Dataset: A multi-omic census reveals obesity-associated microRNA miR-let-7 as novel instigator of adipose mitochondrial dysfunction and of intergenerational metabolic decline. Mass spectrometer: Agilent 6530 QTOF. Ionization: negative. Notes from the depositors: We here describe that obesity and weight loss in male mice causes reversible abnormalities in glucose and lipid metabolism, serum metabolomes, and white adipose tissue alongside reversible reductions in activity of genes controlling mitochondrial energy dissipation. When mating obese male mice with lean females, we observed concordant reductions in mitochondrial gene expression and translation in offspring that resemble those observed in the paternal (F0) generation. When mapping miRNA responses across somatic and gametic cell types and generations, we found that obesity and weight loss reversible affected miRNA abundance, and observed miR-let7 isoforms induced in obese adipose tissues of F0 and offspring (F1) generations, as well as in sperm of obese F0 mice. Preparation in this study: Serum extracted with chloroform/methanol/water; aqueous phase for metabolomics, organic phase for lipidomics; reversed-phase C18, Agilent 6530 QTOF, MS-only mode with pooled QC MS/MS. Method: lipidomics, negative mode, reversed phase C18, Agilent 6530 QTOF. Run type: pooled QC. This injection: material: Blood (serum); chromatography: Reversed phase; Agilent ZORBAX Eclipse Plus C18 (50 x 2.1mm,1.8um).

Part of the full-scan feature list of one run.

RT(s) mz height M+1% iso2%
696 921.021 1.1e3 - -
697 288.018 2.9e3 - -
697 307.031 2.1e3 - -
697 365.032 2.6e3 - -
697 159.081 2.5e3 - -
697 195.083 1.3e3 - -
698 253.034 2.1e3 - -
698 487.306 1.6e3 - -
698 611.014 1.4e3 - -
698 1030.998 1.3e3 - -
698 650.998 1.2e3 - -
698 482.152 1.7e3 - -
698 383.012 1.4e3 - -
698 547.020 1.2e3 - -
699 203.032 1.8e3 - -
699 359.003 1.8e3 - -
699 155.008 3.0e3 - -
699 225.024 1.8e3 - -
699 553.034 1.7e3 - -
699 423.136 1.6e3 - -
699 174.005 1.4e3 - -
699 529.012 1.3e3 - -
700 538.027 1.2e3 - -
700 717.024 1.4e3 - -
700 551.215 1.4e3 - -
700 827.007 1.3e3 - -
701 358.997 1.9e3 - -
701 309.180 1.9e3 - -
701 469.280 1.3e3 - -
701 1030.987 1.3e3 - -
701 401.134 1.3e3 - -
701 383.015 1.2e3 - -
701 390.005 2.0e3 - -
701 240.101 2.0e3 - -
701 449.016 1.5e3 - -
701 219.008 1.5e3 - -
701 202.036 1.3e3 - -
702 447.034 2.4e3 - -
703 422.996 1.4e3 - -
703 182.993 1.1e3 - -
